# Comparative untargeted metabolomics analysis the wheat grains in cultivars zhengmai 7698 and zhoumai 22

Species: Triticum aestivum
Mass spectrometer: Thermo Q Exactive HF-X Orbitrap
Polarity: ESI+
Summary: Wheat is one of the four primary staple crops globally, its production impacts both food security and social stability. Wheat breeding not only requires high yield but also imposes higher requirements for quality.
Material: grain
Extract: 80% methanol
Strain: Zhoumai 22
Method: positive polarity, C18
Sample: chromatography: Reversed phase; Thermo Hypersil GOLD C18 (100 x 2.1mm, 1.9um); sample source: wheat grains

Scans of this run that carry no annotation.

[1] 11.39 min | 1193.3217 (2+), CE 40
S (> 30 %):
300.9694; 780.5500; 781.5542
M (10–30 %):
221.5908; 221.6131; 300.9091; 597.4850; 721.4786; 1538.1036; 1539.0995
W (≤ 10 %):
196.7007; 199.4268; 199.5972; 301.0334; 336.5172; 642.1124; 712.7358; 712.9364; 1457.5325

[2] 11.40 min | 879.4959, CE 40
S (> 30 %):
286.9903; 879.4969
W (≤ 10 %):
124.9375; 268.9799; 305.0019; 437.2043; 461.2023

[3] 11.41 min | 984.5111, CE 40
S (> 30 %):
146.9820; 300.9504; 710.2743; 780.5483
M (10–30 %):
392.7594; 437.8932; 543.1686

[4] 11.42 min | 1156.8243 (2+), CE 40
S (> 30 %):
1156.8252
M (10–30 %):
163.0155; 184.0735; 217.2534; 478.3294; 502.3284; 777.5427; 778.0448; 778.5521
W (≤ 10 %):
162.9465; 180.9567; 198.0899; 198.9690; 300.9671; 319.1949; 337.2068; 419.2563; 443.2521; 479.3328; 502.2504; 503.3352; 575.5020; 649.4243; 649.9244; 737.4426; 1028.2031; 1028.6893; 1052.7550

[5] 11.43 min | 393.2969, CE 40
S (> 30 %):
393.2972
W (≤ 10 %):
64.9780; 80.9485; 83.0860; 90.9770; 158.9283; 215.9608; 232.9291; 281.1718; 300.9622

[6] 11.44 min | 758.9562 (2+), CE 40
S (> 30 %):
184.0733
M (10–30 %):
125.0000
W (≤ 10 %):
185.0769

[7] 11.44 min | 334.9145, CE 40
S (> 30 %):
303.2169; 321.2272
M (10–30 %):
90.9770
W (≤ 10 %):
131.0186; 214.1459; 214.1727; 220.9335; 300.9652

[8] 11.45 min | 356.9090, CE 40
S (> 30 %):
90.9771; 220.9345; 288.9217
M (10–30 %):
73.0474; 91.0578; 214.8005
W (≤ 10 %):
107.0525; 270.9758; 287.0067; 300.9780; 324.9870; 342.2402; 342.9968

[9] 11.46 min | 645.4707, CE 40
S (> 30 %):
645.4660
W (≤ 10 %):
57.0336; 57.0702; 67.0545; 81.0695; 95.0851; 113.1140; 122.9765; 184.0727; 210.2463; 218.7521; 221.0331; 221.0574; 300.9592; 333.2026; 389.2291

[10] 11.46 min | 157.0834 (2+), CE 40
S (> 30 %):
92.9500
M (10–30 %):
84.9602; 125.0000; 157.0834; 214.2975
W (≤ 10 %):
92.9769; 96.0422; 97.0651; 102.0550; 110.9606; 110.9880; 125.0229; 128.9976; 142.0777; 300.9570

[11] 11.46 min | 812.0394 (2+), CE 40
S (> 30 %):
184.0733
M (10–30 %):
124.9999
W (≤ 10 %):
146.9819; 780.5515; 842.5182

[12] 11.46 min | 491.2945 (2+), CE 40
S (> 30 %):
350.1667; 491.2945
M (10–30 %):
319.1944; 337.2052; 351.1747
W (≤ 10 %):
69.0706; 73.0291; 81.0705; 85.0290; 91.0395; 95.0860; 97.0287; 98.9757; 109.1014; 110.9756; 128.9863; 143.0012; 147.0309; 158.9967; 170.9965; 216.3778; 219.0524; 232.9284; 321.2108; 339.2220; 350.6682; 351.6760; 355.2582

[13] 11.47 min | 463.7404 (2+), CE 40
S (> 30 %):
86.0969; 310.9150; 425.1518; 440.7381; 443.1626; 463.7405; 502.3289
M (10–30 %):
67.0548; 81.0704; 95.0860; 124.9999; 163.0157; 214.4640; 236.9143; 292.9042; 309.6235; 313.2059; 319.1939; 328.9257; 351.9776; 369.9891; 433.3055; 441.2383; 444.1673; 449.1478; 478.3304; 503.3329; 575.5037

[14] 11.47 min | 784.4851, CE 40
S (> 30 %):
184.0733
M (10–30 %):
86.0969; 124.9376; 124.9999; 461.2038
W (≤ 10 %):
60.0815

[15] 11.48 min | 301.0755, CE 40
S (> 30 %):
301.0772
W (≤ 10 %):
50.9720; 84.9598; 95.0858; 132.0764; 151.0758; 215.8843; 215.9882; 216.0270; 245.0782; 268.9247; 270.9755; 273.0299; 284.9910; 286.9366

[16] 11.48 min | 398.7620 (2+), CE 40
S (> 30 %):
86.0969; 319.1943; 337.2047; 478.3289
M (10–30 %):
56.9655; 125.0000; 163.0155; 320.1975; 479.3323
W (≤ 10 %):
57.0707; 71.0736; 184.0733; 295.1944; 313.2047; 338.2077; 351.2206; 419.2553

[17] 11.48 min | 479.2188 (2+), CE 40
S (> 30 %):
86.0969; 124.9999; 163.0155; 456.2166
M (10–30 %):
71.0736; 87.1002; 164.0190; 184.0731; 420.2590; 456.7187
W (≤ 10 %):
71.0861; 81.0703; 85.1018; 95.0859; 98.9845; 109.1014; 136.9312; 154.9413; 181.0259; 192.8889; 210.8997; 300.0836; 309.0885; 319.1945; 337.2046; 400.9465; 457.2217; 463.7417

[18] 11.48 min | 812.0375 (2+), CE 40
S (> 30 %):
184.0734
M (10–30 %):
125.0000

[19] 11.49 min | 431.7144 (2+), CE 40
S (> 30 %):
408.7116; 409.2132; 431.7148
M (10–30 %):
136.9310; 154.9418; 319.1945; 337.2038; 362.2369; 422.7084; 424.1926; 473.1970
W (≤ 10 %):
73.0474; 84.9603; 90.9768; 172.0490; 172.9525; 192.8895; 210.9680; 214.2641; 228.9784; 306.2782; 350.2370; 361.0273; 409.7158; 417.7172; 423.2104; 442.2032; 455.1823

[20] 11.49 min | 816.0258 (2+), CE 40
S (> 30 %):
184.0735
M (10–30 %):
125.0000
W (≤ 10 %):
185.0769; 217.2061; 575.5030; 576.5058; 758.5641; 873.4775; 1056.5404

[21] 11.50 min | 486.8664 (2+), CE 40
S (> 30 %):
90.9771; 220.9348; 288.9219; 350.8924; 418.8794; 473.1973
M (10–30 %):
136.9309; 154.9418; 210.9679; 213.8267; 282.9050; 319.1944; 448.2285; 455.1871; 455.2673
W (≤ 10 %):
172.9531; 185.0129; 203.0234; 208.0586; 213.7869; 228.9787; 300.9155; 300.9656; 315.1475; 337.2053; 448.7266; 473.1277; 477.2805

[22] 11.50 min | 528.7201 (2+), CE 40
S (> 30 %):
86.0970; 158.9278; 214.9176; 232.9282; 250.9389; 481.9352; 528.7195; 575.5026
M (10–30 %):
81.0704; 84.9603; 95.0860; 163.0158; 180.9575; 186.9231; 198.9676; 204.9333; 310.9155; 319.1947; 425.1511; 443.1611; 478.3278; 502.3291; 576.5049; 842.5236; 843.5281
W (≤ 10 %):
292.9053; 328.9258; 463.7419

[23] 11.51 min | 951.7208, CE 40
S (> 30 %):
951.7225
W (≤ 10 %):
67.0548; 79.0546; 81.0701; 93.0701; 95.0859; 105.0699; 107.0856; 300.9500; 300.9865; 320.0375; 351.2145; 353.2309; 495.3411; 671.4871; 863.6455

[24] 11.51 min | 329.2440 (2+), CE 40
S (> 30 %):
56.9655; 67.0549; 81.0705; 95.0859; 149.0120; 197.1194; 319.1940; 321.2092; 329.2421; 337.2052; 339.2209
M (10–30 %):
55.0550; 69.0705; 83.0861; 84.9602; 93.0703; 109.1013; 121.1011; 131.0018; 135.1165; 158.9281; 197.6217; 198.1276; 215.5172; 232.9281; 250.9388; 320.1974; 338.2090

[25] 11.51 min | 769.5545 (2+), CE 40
S (> 30 %):
125.0000; 184.0733; 478.3282; 502.3286
M (10–30 %):
136.9312; 163.0155; 313.2735; 433.2336; 457.2313; 473.1978; 503.3319; 778.4670; 779.4709; 780.5071; 1036.7792; 1037.7863
W (≤ 10 %):
109.1017; 154.9415; 176.9913; 195.0041; 300.9739; 306.2794; 337.2694; 415.2137; 439.2158; 575.5043; 751.4887; 758.5561

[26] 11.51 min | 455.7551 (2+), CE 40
S (> 30 %):
86.0969; 136.9309; 154.9417; 161.0298; 203.0232; 313.2054; 319.1941; 395.3024; 423.2964; 427.1846; 502.3293
M (10–30 %):
81.0705; 84.9603; 172.9523; 185.0125; 294.9382; 295.1946; 300.0841; 300.9815; 309.0879; 315.1475; 337.2043; 354.0098; 377.2922; 428.1875; 473.1977; 503.3325; 575.5088

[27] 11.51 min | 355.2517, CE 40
S (> 30 %):
73.0475; 91.0578; 341.2365
M (10–30 %):
56.9655; 268.9785; 285.0096; 323.1866; 323.2265
W (≤ 10 %):
60.9582; 71.9523; 84.9600; 90.9771; 286.0106; 286.8986; 300.9629; 341.1985; 342.2397

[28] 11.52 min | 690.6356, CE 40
S (> 30 %):
690.6365
W (≤ 10 %):
67.0356; 75.9679; 90.9768; 300.9405; 300.9823; 392.2432; 406.1418; 493.1768

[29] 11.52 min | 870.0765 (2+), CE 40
S (> 30 %):
184.0733
M (10–30 %):
124.9999; 319.1938; 321.2111; 337.2056; 339.2187; 502.3280; 719.3508; 758.5662; 1076.7579; 1078.7762
W (≤ 10 %):
158.9965; 163.0154; 180.9571; 185.0766; 221.5930; 221.6156; 293.0543; 300.9445; 300.9922; 320.1976; 575.5015; 795.3747; 796.3799; 981.5834; 1077.7582; 1079.7865; 1105.5717

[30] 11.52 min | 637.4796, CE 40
S (> 30 %):
637.4795
W (≤ 10 %):
86.0964; 158.9284; 232.9276; 300.9832

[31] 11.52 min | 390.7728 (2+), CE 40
S (> 30 %):
86.0969; 303.2169; 321.2275; 478.3290
M (10–30 %):
125.0000; 163.0156; 322.2298; 335.2437; 339.2374; 479.3324
W (≤ 10 %):
55.0550; 57.0706; 67.0550; 71.0736; 71.0862; 81.0705; 95.0859; 104.1074; 149.0230; 149.5489; 184.0734; 214.8401; 214.8667; 304.2194; 323.2273; 333.2494; 340.2410; 419.2549

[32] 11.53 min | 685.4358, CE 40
S (> 30 %):
685.4341
W (≤ 10 %):
86.0965; 250.9412; 300.9594; 418.8780; 670.4240

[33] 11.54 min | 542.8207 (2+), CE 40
S (> 30 %):
84.9601; 214.9176; 232.9281; 250.9386; 282.9049; 474.8334; 492.8437; 529.3192
M (10–30 %):
104.1073; 158.9276; 186.9227; 204.9341; 300.9668; 362.8856; 380.8976; 412.8615; 511.3085
W (≤ 10 %):
86.0966; 90.9769; 146.9814; 246.9441; 300.9159; 319.1941; 430.8723; 483.2494; 506.8606; 510.8538; 710.0728

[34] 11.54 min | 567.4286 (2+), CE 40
S (> 30 %):
86.0968; 319.1939; 337.2045; 478.3284
M (10–30 %):
124.9998; 163.0153; 320.1975; 398.7610; 479.3319
W (≤ 10 %):
184.0733; 313.2045; 338.2080; 351.2198; 360.2202; 399.2625; 419.2550; 502.3293

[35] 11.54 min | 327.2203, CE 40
S (> 30 %):
313.2045
M (10–30 %):
56.9655; 295.1945; 327.2184
W (≤ 10 %):
71.9525; 81.0704; 84.9602; 214.1988; 310.3104; 314.2080; 317.1791; 319.1937

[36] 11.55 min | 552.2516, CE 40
S (> 30 %):
84.9602; 158.9277; 214.9175; 232.9280; 250.9386; 524.2566
M (10–30 %):
176.9384; 186.9227; 204.9334
W (≤ 10 %):
222.9440; 246.9436; 255.9434; 264.9545; 394.2991; 506.2447; 525.2586; 552.2521

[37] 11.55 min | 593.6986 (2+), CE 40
S (> 30 %):
232.9281; 310.3098
M (10–30 %):
86.0969; 158.9275; 214.9173; 250.9387; 309.3262; 327.3365; 575.5013; 593.6989; 611.8931
W (≤ 10 %):
84.9601; 95.0859; 125.0001; 180.9571; 186.9229; 204.9335; 310.9149; 311.3130; 319.1946; 337.2044; 362.8860; 380.8968; 478.3281; 502.3295; 576.5040; 842.5241; 972.4819

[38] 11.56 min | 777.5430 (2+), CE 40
S (> 30 %):
125.0000; 136.9311; 154.9416; 163.0156; 180.9575; 210.9678; 319.1942; 455.1865; 473.1978; 478.3290; 502.3291; 649.4227; 649.9253; 777.5435
M (10–30 %):
162.9467; 184.0737; 192.9577; 300.9614; 337.2050; 479.3330; 503.3333; 575.5038; 796.5186; 920.5114; 1052.7568; 1053.7615; 1076.7555; 1077.7505

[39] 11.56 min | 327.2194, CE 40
S (> 30 %):
313.2048
M (10–30 %):
56.9656; 295.1946; 327.2207
W (≤ 10 %):
71.9525; 84.9602; 158.9280; 232.9285; 310.3105; 314.2090; 317.1783

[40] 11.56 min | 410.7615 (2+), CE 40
S (> 30 %):
86.0969; 151.0754; 319.1943; 337.2050; 502.3288
M (10–30 %):
81.0705; 95.0860; 124.9999; 163.0153; 320.1978; 338.2087; 339.2200; 387.1908; 396.3021; 503.3326; 504.3427
W (≤ 10 %):
67.0547; 69.0705; 71.0737; 109.1015; 163.1477; 191.1059; 216.8407; 232.9282; 317.1783; 321.2103; 351.2206; 387.6905

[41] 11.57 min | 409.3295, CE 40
S (> 30 %):
84.9602; 158.9278; 214.9177; 232.9283; 250.9388; 362.8859; 395.3025; 409.3281
M (10–30 %):
176.9383; 186.9228; 204.9337; 377.2919; 380.8968
W (≤ 10 %):
56.9655; 140.9169; 214.0646; 246.9440; 317.1788; 319.1942; 337.2041; 344.8759; 375.2763; 376.9010; 387.1886; 393.2877; 396.3012

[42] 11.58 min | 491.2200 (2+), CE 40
S (> 30 %):
232.9281; 319.1940; 468.2166; 468.7187
M (10–30 %):
81.0703; 158.9277; 186.9228; 214.9176; 250.9386; 309.0889; 337.2045; 350.1663; 351.1750; 362.8857; 473.1295
W (≤ 10 %):
84.9602; 95.0859; 136.9310; 154.9417; 192.8884; 210.8992; 298.9827; 300.0844; 337.2727; 380.8958; 400.9467; 458.8555; 599.5013

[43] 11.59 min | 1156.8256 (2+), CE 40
S (> 30 %):
777.5421; 1156.8258
M (10–30 %):
163.0154; 478.3284; 502.3288; 778.0433; 778.5457
W (≤ 10 %):
162.9463; 180.9573; 181.0268; 184.0735; 198.0885; 198.9677; 217.0804; 319.1938; 337.2050; 419.2548; 443.2529; 479.3347; 503.3360; 575.5043; 649.4205; 737.4380; 1028.1909; 1028.7107; 1029.2045; 1052.7643; 1076.7540

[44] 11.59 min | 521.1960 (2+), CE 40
S (> 30 %):
498.1928; 507.1983; 507.7000
M (10–30 %):
319.1942; 337.2044; 465.9572; 498.6942
W (≤ 10 %):
81.0704; 84.9602; 86.0969; 95.0860; 158.9279; 192.8889; 214.8399; 232.9283; 265.0472; 274.0515; 295.0563; 310.9149; 313.2056; 351.0641; 380.8901; 456.1835; 473.1299; 475.1895; 484.1968; 508.2025; 575.5029

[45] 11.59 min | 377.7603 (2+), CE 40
S (> 30 %):
232.9283; 377.7603; 395.3022
M (10–30 %):
84.9603; 158.9278; 186.9230; 233.9316; 250.9387
W (≤ 10 %):
56.9655; 97.0286; 98.9758; 158.9964; 159.9315; 176.9380; 204.9338; 213.9068; 214.9178; 215.9214; 251.9422; 283.1948; 336.2174; 339.1183; 354.2314; 363.8894; 375.2768; 381.8994; 393.2873; 396.3030

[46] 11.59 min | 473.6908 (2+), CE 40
S (> 30 %):
362.2366; 473.6904; 585.1445
M (10–30 %):
84.9602; 158.9278; 214.9177; 232.9281; 238.8943; 250.9385; 256.9045; 319.1942; 350.2366; 362.8854; 380.8962; 586.1476
W (≤ 10 %):
136.9310; 154.9419; 186.9227; 192.8889; 214.4786; 220.8840; 332.2261; 337.2062; 344.8757; 348.2205; 363.2397; 492.1934; 492.8422

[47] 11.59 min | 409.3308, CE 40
S (> 30 %):
84.9602; 158.9278; 214.9176; 232.9282; 250.9387; 362.8858
M (10–30 %):
176.9384; 186.9228; 204.9335; 344.8754; 377.2922; 380.8962; 395.3026; 409.3280
W (≤ 10 %):
56.9655; 86.0969; 233.9316; 246.9439; 264.9544; 300.9699; 317.1788; 319.1941; 376.9011; 387.1905; 393.2864

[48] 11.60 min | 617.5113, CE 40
S (> 30 %):
617.5093
W (≤ 10 %):
57.0705; 69.0701; 81.0701; 216.8264; 216.8528; 300.9716; 313.2736; 361.2706

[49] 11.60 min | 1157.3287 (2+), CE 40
S (> 30 %):
1157.3220
M (10–30 %):
163.0155; 180.9574; 184.0735; 478.3290; 502.3295; 777.5410; 778.0435; 778.5468
W (≤ 10 %):
162.9464; 198.0892; 198.9681; 300.9630; 319.1931; 337.2055; 443.2558; 479.3322; 503.3315; 504.3449; 575.5070; 649.4258; 649.9263; 737.4464; 738.4454; 779.0518; 1028.7092; 1029.2163; 1052.7697

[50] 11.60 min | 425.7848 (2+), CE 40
S (> 30 %):
86.0969; 319.1942; 337.2045; 398.2915; 532.3754
M (10–30 %):
69.0705; 83.0860; 84.9601; 88.9530; 95.0860; 125.0000; 163.0154; 214.4937; 232.9283; 320.1972; 338.2076; 339.2198; 349.2412; 367.2520; 378.2635; 380.2811; 396.2744; 397.3000; 502.3279; 533.3800
W (≤ 10 %):
81.0706; 158.9280; 443.1641

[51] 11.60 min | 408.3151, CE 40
S (> 30 %):
84.9602; 158.9278; 214.9176; 232.9281; 250.9387; 362.8858; 376.2886; 394.2990
M (10–30 %):
176.9385; 186.9229; 204.9335; 344.8754; 380.8965; 392.2833; 395.3026
W (≤ 10 %):
56.9655; 86.0969; 96.9839; 246.9440; 264.9555; 374.2726; 376.9023; 377.2920; 408.3158
